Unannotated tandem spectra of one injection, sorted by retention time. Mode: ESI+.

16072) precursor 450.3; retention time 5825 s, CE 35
236.1	15
242.8	13
275.0	12
278.2	19
279.4	16
332.8	20
341.7	13
352.1	22
357.6	14
376.3	19
391.4	60
393.2	12
418.0	27
422.6	21
431.8	50
432.5	100
433.1	37
450.1	16

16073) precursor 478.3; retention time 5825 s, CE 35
152.9	5
159.0	2
173.0	3
187.0	3
197.2	3
215.2	25
233.1	100
332.6	9
333.3	5
378.1	3
433.2	2
459.5	5
460.5	11
461.5	3

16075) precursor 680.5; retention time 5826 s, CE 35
249.0	22
384.1	18
436.5	30
439.6	21
474.1	18
506.7	21
523.4	26
606.3	32
631.4	17
634.3	27
643.8	24
644.9	39
645.8	23
648.6	20
660.8	19
661.5	64
662.3	73
663.3	100

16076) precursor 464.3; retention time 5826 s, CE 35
153.0	4
173.1	4
177.1	3
187.2	3
215.1	19
233.1	100
332.7	17
363.7	2
364.4	2
446.2	14

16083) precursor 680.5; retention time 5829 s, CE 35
282.5	34
378.3	19
407.3	35
409.4	22
419.8	20
521.4	59
527.0	19
549.1	19
601.3	31
606.4	23
618.9	49
620.1	32
631.5	39
640.2	19
644.6	45
650.0	23
662.5	100
663.4	90

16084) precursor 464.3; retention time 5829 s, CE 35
153.1	4
173.0	5
187.2	5
197.2	2
215.1	28
233.0	100
264.3	2
332.8	11
364.2	3
446.3	10

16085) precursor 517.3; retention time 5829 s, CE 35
179.0	6
181.0	9
216.3	4
233.3	15
255.2	6
263.0	5
335.2	31
379.4	7
383.0	9
385.2	11
403.2	5
457.3	4
481.5	10
485.3	7
499.2	100
500.0	5
500.6	4
508.6	8

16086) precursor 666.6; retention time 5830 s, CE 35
213.2	9
255.3	12
311.4	22
312.2	9
323.3	12
401.2	9
406.4	13
428.9	9
481.4	10
493.5	11
533.4	15
537.1	11
554.2	14
607.4	15
623.8	14
632.2	9
649.3	100
650.1	30

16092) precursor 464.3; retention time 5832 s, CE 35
153.1	4
177.1	2
187.1	5
197.2	3
215.1	25
233.1	100
239.4	2
332.9	23
364.2	6
377.5	3
378.6	2
445.8	4
446.5	7

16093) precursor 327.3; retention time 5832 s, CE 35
111.9	2
129.0	4
129.9	3
131.0	3
156.0	3
177.1	5
191.0	4
213.0	3
214.1	6
228.2	3
246.2	3
249.0	4
250.2	8
282.2	6
286.3	4
292.2	5
309.7	14
310.3	100

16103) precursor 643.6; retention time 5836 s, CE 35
207.1	27
251.2	23
297.1	21
304.3	20
329.3	23
335.4	57
420.9	18
434.1	27
493.0	26
569.3	33
584.6	31
594.2	19
597.0	25
607.4	24
608.6	34
625.1	100
625.9	29
627.0	20

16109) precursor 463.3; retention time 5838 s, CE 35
190.8	8
196.2	13
255.3	22
311.1	9
337.2	17
349.4	15
351.3	11
375.1	25
377.2	27
389.2	10
405.5	11
406.3	10
417.2	14
427.7	9
429.3	12
444.6	14
445.4	100
446.4	12

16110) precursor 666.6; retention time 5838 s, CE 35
271.1	22
311.4	35
338.4	12
517.4	13
535.7	11
554.2	24
578.2	12
592.2	12
599.8	12
608.9	12
610.2	100
617.0	21
617.6	12
620.5	31
631.3	23
648.1	46
648.9	46
649.7	15

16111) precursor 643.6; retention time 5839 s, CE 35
263.0	19
308.4	25
335.4	52
384.3	31
410.8	28
437.3	19
459.2	27
469.3	67
567.0	19
569.1	20
576.8	22
585.5	29
599.3	20
607.8	37
609.4	24
625.0	55
625.7	100
626.5	76

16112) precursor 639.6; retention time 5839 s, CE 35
187.0	9
219.0	7
249.4	6
369.3	12
371.2	36
387.1	66
389.4	79
406.8	51
467.4	6
477.3	7
509.3	7
565.2	9
572.1	11
579.3	9
580.5	6
611.5	25
621.2	100
622.0	23

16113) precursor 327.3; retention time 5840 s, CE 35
129.0	3
129.9	3
177.1	2
191.1	3
213.1	3
214.1	5
227.1	2
228.1	5
249.2	4
250.2	6
267.6	2
268.3	11
270.2	3
282.2	7
285.3	4
286.2	26
292.3	4
310.2	100

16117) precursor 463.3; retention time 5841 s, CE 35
147.2	15
172.9	13
335.4	17
337.4	16
338.4	13
371.4	11
373.2	12
377.0	14
392.4	16
400.4	11
401.5	43
405.4	65
417.1	21
419.6	29
427.4	19
429.2	13
445.2	100
454.1	13

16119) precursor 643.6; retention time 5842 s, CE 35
293.1	27
335.6	59
336.5	72
341.4	34
367.2	34
399.8	28
437.2	31
559.8	23
571.8	33
573.0	23
589.3	27
597.2	75
603.5	25
607.3	26
608.5	50
609.3	25
625.5	100
643.6	39

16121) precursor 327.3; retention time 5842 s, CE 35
129.0	3
130.0	3
143.0	3
213.2	3
214.1	5
228.2	4
242.3	3
249.2	2
250.3	8
268.2	31
270.2	7
282.3	7
284.3	4
286.2	64
287.3	3
292.2	3
300.2	4
310.2	100

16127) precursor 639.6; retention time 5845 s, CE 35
221.3	6
301.1	7
311.2	10
319.3	6
327.4	6
369.3	23
371.2	21
387.2	32
389.3	85
406.8	68
411.3	6
493.6	8
579.2	19
597.4	7
603.3	6
611.5	27
621.4	100
622.4	8

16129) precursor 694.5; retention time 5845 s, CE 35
607.3	7
663.3	100
675.7	2

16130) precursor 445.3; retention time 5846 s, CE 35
183.0	100
185.4	11
190.9	12
203.1	19
244.8	13
248.5	12
249.2	17
263.3	41
269.2	10
285.0	10
326.0	10
329.1	18
331.2	21
333.3	21
357.1	30
395.0	9
427.3	70
428.9	38

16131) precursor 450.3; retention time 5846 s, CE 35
139.0	9
186.1	8
275.1	9
277.2	13
279.0	16
291.1	22
293.2	19
334.6	8
356.2	8
359.1	8
360.5	8
361.7	28
364.2	10
408.7	19
414.2	10
418.8	12
431.4	17
432.4	100

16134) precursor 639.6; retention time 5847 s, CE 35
275.2	7
331.4	8
369.3	10
371.2	44
373.3	17
387.1	52
389.2	93
405.0	13
406.8	80
429.8	11
487.2	7
493.2	9
507.2	8
563.2	15
579.3	14
597.3	7
611.4	35
621.5	100

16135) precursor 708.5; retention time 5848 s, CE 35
607.3	14
663.3	100

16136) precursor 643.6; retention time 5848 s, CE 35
221.1	3
239.3	4
241.1	3
264.9	14
309.3	8
357.3	4
415.2	7
459.3	100
471.5	5
545.5	4
566.5	5
577.1	7
586.7	3
590.6	4
599.9	5
609.1	5
626.4	21
627.2	31

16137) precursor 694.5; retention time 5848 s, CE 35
607.1	8
663.3	100

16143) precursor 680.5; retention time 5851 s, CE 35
422.1	21
464.3	16
476.5	16
563.0	16
568.3	31
573.1	26
599.8	18
613.2	18
634.1	36
635.3	16
636.4	19
644.5	53
645.6	34
646.4	22
649.1	32
661.7	27
662.5	91
663.3	100

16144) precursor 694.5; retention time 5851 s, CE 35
607.3	7
663.4	100

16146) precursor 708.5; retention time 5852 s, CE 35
607.3	17
663.3	100

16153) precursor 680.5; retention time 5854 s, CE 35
269.6	26
315.4	20
361.1	41
409.4	19
591.5	30
592.6	29
605.3	21
622.2	34
633.9	39
636.8	37
638.8	23
644.5	20
645.3	22
646.7	21
649.5	26
661.6	72
662.4	100
663.2	56

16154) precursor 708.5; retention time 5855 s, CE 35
607.3	13
663.3	100

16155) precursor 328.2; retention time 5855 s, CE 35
128.9	6
142.9	6
154.9	3
183.1	3
213.0	8
227.1	5
228.2	3
242.2	3
249.1	7
250.2	3
268.2	44
270.2	11
284.4	4
286.2	100
291.2	4
300.3	4
309.2	54
310.2	48

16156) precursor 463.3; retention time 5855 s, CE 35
191.1	20
195.1	14
233.1	29
239.5	13
264.3	14
315.2	16
351.9	14
365.4	18
401.2	28
406.9	25
417.5	16
418.3	13
425.0	20
426.7	19
428.3	42
432.2	20
446.4	100
447.3	18

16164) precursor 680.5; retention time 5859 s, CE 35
323.3	25
328.0	18
345.3	23
408.2	17
446.9	15
531.7	15
533.4	20
612.4	19
615.9	40
617.2	43
627.6	15
631.8	24
634.4	30
650.1	26
661.4	22
662.0	66
662.6	100
663.4	71

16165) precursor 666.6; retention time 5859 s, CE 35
221.0	10
336.8	19
387.3	8
420.2	9
439.3	18
467.3	18
537.3	10
547.6	13
555.4	11
593.2	21
610.4	9
611.4	33
629.1	8
630.8	10
633.0	11
635.4	22
649.4	100
653.4	11

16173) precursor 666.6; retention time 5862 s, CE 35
255.2	23
266.9	11
301.1	13
309.4	12
410.5	11
507.2	19
553.3	15
554.4	29
578.4	13
592.8	14
605.6	13
609.3	36
610.3	100
620.0	9
630.2	15
635.5	43
648.5	86
649.5	30

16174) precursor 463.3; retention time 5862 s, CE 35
211.0	7
213.0	8
257.1	7
287.6	13
319.5	7
329.1	7
349.9	16
375.4	9
403.4	7
405.4	19
417.4	8
421.3	9
425.3	7
427.7	7
429.5	7
445.2	100
445.8	24
463.0	7

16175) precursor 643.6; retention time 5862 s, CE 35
221.1	14
335.4	32
336.4	18
361.4	13
363.2	10
396.2	15
461.0	12
516.9	17
533.1	12
555.5	20
571.4	11
576.7	15
579.5	12
607.1	21
608.2	15
624.4	17
625.5	100
626.6	24

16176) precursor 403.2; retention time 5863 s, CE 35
134.9	4
136.9	5
150.8	4
152.0	5
152.9	14
197.1	4
255.1	4
268.7	3
271.2	3
272.8	15
283.5	6
328.9	100
339.0	3
360.9	13
371.8	2
384.6	9
385.4	8
386.5	3

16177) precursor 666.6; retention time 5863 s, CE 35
239.3	9
307.2	7
313.2	11
337.6	9
397.3	13
431.6	7
432.4	7
543.4	10
575.7	14
593.4	16
607.3	16
609.5	14
611.4	16
621.4	18
623.4	8
635.4	8
649.5	100
651.9	7

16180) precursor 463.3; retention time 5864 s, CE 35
181.8	13
193.9	16
195.1	14
209.2	19
337.3	31
343.1	15
347.5	24
363.2	51
391.2	14
401.5	29
403.3	68
404.3	13
405.2	57
406.1	20
429.4	42
444.3	56
445.4	100
462.9	17

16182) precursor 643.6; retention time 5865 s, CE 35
187.1	13
255.0	13
335.4	15
336.2	13
353.1	19
362.6	13
469.4	12
483.4	17
496.7	26
512.8	15
541.3	13
555.6	16
557.3	46
558.4	12
570.8	12
581.2	11
585.3	47
625.5	100

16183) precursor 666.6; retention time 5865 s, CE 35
311.3	14
325.0	9
381.5	11
397.9	10
401.1	17
407.2	10
429.2	9
439.5	14
445.4	19
533.5	11
593.2	21
610.5	14
623.5	12
625.4	12
635.2	9
639.6	12
649.3	100
650.2	27

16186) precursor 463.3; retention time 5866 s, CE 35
195.2	34
251.2	16
323.5	17
337.2	14
339.1	14
354.3	11
364.3	10
375.3	22
389.2	10
399.6	19
401.3	14
403.3	23
405.5	37
419.5	10
427.5	24
428.4	12
435.2	20
445.2	100

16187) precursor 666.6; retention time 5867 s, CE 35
435.1	9
443.8	8
532.3	9
544.2	11
553.7	13
554.4	28
585.2	10
599.9	8
604.0	22
605.6	8
606.3	12
609.3	35
610.3	100
617.5	17
630.7	10
635.4	10
648.3	67
649.3	36

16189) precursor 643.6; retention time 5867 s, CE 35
251.4	23
309.3	19
323.3	18
335.3	60
379.3	17
381.1	15
390.2	31
397.0	25
469.4	23
494.2	16
569.3	26
573.2	15
581.0	15
583.2	53
585.4	29
597.7	14
607.1	17
625.5	100

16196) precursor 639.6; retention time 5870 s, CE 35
205.0	9
218.8	7
341.4	9
369.3	20
371.3	34
387.3	45
389.1	81
406.8	66
563.4	7
579.3	6
581.2	9
590.2	7
609.9	7
611.5	47
621.4	100
622.5	18
623.3	6
639.3	6

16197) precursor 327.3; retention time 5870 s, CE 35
128.9	4
129.9	3
170.1	2
200.1	2
213.1	4
214.1	6
227.1	2
228.2	5
250.3	6
268.2	12
270.3	3
282.2	6
286.3	29
292.2	4
300.2	3
310.2	100

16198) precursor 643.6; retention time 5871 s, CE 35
271.2	16
308.9	22
335.5	20
371.1	20
411.0	19
445.1	16
446.9	36
459.4	100
563.2	19
572.4	16
573.3	35
580.9	16
591.3	24
608.7	37
611.8	19
620.8	18
626.4	78
627.2	33

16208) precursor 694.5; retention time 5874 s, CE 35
607.4	6
663.3	100

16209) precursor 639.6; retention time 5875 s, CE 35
218.9	9
249.3	12
369.1	11
371.3	34
373.3	8
387.2	19
389.3	100
390.9	9
406.7	63
453.5	7
497.8	8
535.5	8
593.3	19
603.3	14
611.5	28
620.9	10
621.5	94
630.9	8

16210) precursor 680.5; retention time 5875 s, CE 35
324.4	13
337.2	12
369.2	12
437.3	12
443.0	20
459.0	14
501.3	17
586.5	12
593.5	20
594.8	13
621.1	12
625.1	25
632.2	13
637.5	13
646.2	14
653.9	14
663.4	100
664.3	13

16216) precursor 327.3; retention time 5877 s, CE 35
111.0	2
129.0	3
129.9	3
154.9	2
156.0	2
186.0	2
199.9	2
213.2	2
214.1	5
228.1	5
249.1	2
250.2	7
268.3	3
282.2	7
286.2	6
292.2	5
300.2	3
310.1	100

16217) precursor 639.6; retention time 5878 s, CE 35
232.9	7
250.9	5
311.4	14
327.4	8
369.4	14
371.2	23
373.3	9
387.2	29
389.2	82
406.3	11
406.9	41
499.4	5
509.3	9
579.3	7
581.5	6
585.5	6
611.6	37
621.3	100

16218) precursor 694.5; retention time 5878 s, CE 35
607.2	9
663.3	100

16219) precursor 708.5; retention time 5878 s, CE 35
607.2	15
663.4	100

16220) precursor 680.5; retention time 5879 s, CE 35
241.3	13
274.4	13
367.2	13
421.3	16
439.5	12
493.5	25
535.4	13
579.1	20
593.3	20
600.0	17
617.6	21
621.8	13
627.2	22
645.3	15
647.5	19
662.6	28
663.5	100
664.4	25

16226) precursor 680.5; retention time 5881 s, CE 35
250.9	13
303.2	15
357.4	13
362.3	16
369.2	14
400.1	15
416.9	13
533.6	15
575.1	16
606.5	14
620.5	14
634.3	20
635.0	15
644.6	22
645.7	30
661.6	44
662.4	100
663.4	83

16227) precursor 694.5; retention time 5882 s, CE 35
607.3	7
663.3	100

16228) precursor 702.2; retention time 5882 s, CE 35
251.0	22
280.9	18
296.7	28
341.0	38
355.0	45
370.9	31
395.2	25
421.2	26
429.0	77
444.8	77
515.6	17
521.1	56
643.5	21
657.3	20
666.6	100
683.5	38
684.5	42
685.4	39

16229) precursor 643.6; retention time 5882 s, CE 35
327.6	12
342.4	21
373.0	13
403.3	14
409.2	15
427.5	12
459.4	43
465.2	12
487.4	14
524.5	13
574.9	19
577.5	14
591.4	22
608.0	16
608.8	13
609.4	16
626.3	100
627.4	85

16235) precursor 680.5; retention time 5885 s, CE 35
247.2	15
269.2	10
377.3	13
394.4	21
413.4	13
433.6	14
434.4	11
435.3	15
468.5	12
524.8	12
627.6	10
629.0	11
644.1	18
647.4	13
657.2	11
662.1	100
662.8	39
663.5	23

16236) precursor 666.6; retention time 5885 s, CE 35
371.0	10
406.9	9
429.0	32
435.3	9
444.4	9
479.3	9
537.6	20
543.2	12
545.5	10
555.3	8
563.3	14
593.4	20
600.5	11
603.4	18
607.6	8
621.3	24
648.7	9
649.6	100

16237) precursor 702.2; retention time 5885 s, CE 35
267.0	19
281.1	26
296.7	19
309.0	27
341.1	28
355.1	32
370.9	25
415.3	19
427.5	18
428.8	78
445.0	71
518.9	25
520.8	33
643.7	21
666.4	36
683.5	58
684.5	46
685.2	100

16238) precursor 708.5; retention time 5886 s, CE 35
607.4	15
663.3	100

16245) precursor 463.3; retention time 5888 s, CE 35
183.0	20
193.1	14
194.8	41
207.1	13
209.1	15
262.9	13
265.2	20
287.2	10
337.1	12
349.2	12
373.3	33
389.3	22
399.7	11
405.4	40
421.7	13
445.4	100
446.2	20
463.0	16

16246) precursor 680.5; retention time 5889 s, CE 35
289.6	23
362.5	26
370.5	32
387.1	24
393.3	29
398.7	23
429.6	23
536.8	22
549.5	49
592.3	25
620.3	27
620.9	23
631.1	32
644.3	22
645.0	27
661.6	71
662.3	52
663.5	100

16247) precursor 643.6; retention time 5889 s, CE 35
297.5	21
307.5	33
335.5	100
336.6	49
337.4	24
369.1	23
389.3	21
396.9	21
411.2	30
424.9	22
564.3	33
565.4	22
575.3	22
597.3	56
609.4	46
624.5	30
625.6	65
643.8	26

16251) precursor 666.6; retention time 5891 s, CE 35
378.4	8
385.3	8
398.0	11
476.2	9
478.5	14
552.7	16
553.5	66
554.4	59
599.1	14
603.8	9
610.3	100
620.1	15
620.9	13
622.6	14
631.9	12
635.6	22
648.2	49
649.2	44

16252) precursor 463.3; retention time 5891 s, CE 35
194.0	9
195.0	15
209.1	11
213.1	13
225.2	11
315.2	10
345.0	10
357.3	9
363.6	15
387.4	23
389.1	12
401.1	20
403.4	15
422.1	13
426.3	11
427.2	9
445.3	100
446.1	16

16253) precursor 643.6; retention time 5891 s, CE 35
213.1	17
335.4	64
336.4	78
348.9	19
377.4	20
387.5	30
389.4	27
429.5	16
489.1	69
502.6	22
553.9	33
558.3	38
567.4	31
583.5	18
585.4	56
593.0	22
625.5	100
626.3	19

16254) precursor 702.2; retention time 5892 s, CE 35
265.1	13
296.9	18
314.4	19
340.9	22
355.1	45
371.0	66
429.0	100
441.4	21
444.9	60
521.1	31
522.3	14
641.5	20
656.4	28
666.6	54
671.4	14
683.7	57
684.5	28
685.2	80

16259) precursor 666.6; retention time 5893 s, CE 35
296.0	10
311.5	15
329.0	14
501.7	15
539.2	11
550.5	18
552.8	29
554.3	60
603.3	14
606.6	10
609.3	90
610.2	100
617.0	25
617.6	11
630.3	24
631.3	17
648.4	68
649.7	11

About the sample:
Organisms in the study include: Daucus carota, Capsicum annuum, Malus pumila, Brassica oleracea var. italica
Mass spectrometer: LTQ-FT (Thermo Fisher Scientific)
Sample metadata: organism: Daucus carota; isolate: KDRI2022_SE62_KP003; tissue: root
Study: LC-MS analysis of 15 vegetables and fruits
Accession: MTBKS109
